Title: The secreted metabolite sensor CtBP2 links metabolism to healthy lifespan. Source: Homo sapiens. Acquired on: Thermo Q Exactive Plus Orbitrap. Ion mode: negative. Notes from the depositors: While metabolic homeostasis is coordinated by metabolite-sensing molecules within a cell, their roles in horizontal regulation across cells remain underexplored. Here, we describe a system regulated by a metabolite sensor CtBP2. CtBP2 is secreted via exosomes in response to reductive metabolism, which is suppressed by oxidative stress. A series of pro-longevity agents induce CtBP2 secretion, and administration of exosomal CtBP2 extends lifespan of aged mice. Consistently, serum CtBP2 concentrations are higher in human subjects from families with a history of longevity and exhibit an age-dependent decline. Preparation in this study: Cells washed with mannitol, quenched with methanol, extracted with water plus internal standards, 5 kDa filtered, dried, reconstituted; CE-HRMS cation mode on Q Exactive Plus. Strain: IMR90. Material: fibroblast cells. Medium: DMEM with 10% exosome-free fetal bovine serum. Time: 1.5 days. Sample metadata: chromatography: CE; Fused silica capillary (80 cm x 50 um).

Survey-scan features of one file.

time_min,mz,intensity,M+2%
4.93,299.098,1.3e5,-
4.93,331.088,1.1e5,-
4.93,88.040,9.9e4,-
4.93,359.083,7.0e4,-
4.93,223.009,5.9e4,-
4.93,251.004,5.0e4,-
4.93,229.081,5.0e4,-
4.93,165.004,4.4e4,-
4.93,134.017,1.6e4,-
4.94,290.091,3.0e5,-
4.94,385.161,2.9e5,-
4.94,300.130,2.4e5,-
4.94,396.127,2.4e5,-
4.94,330.122,1.8e5,-
4.94,315.093,1.5e5,-
4.94,286.114,1.4e5,-
4.94,74.025,1.4e5,-
4.94,461.127,1.2e5,-
4.94,329.072,7.9e4,-
4.94,347.083,7.2e4,-
4.94,71.910,5.6e4,-
4.94,371.136,3.1e4,-
4.94,339.020,3.0e4,-
4.95,78.959,1.6e5,-
4.95,127.051,8.3e4,-
4.96,342.067,1.3e5,-
4.97,96.969,2.9e5,-
4.97,724.024,3.8e4,-
4.97,163.040,1.3e4,-
4.97,236.989,1.0e4,-
4.97,257.965,7.0e3,-
4.98,666.019,2.2e4,-
4.98,451.130,1.2e4,-
4.98,88.988,3.2e5,-
4.98,148.044,9.0e4,-
4.98,200.980,1.0e4,-
4.99,78.959,2.5e5,-
4.99,186.965,5.0e4,-
4.99,232.970,2.0e4,-
4.99,75.561,9.6e3,-
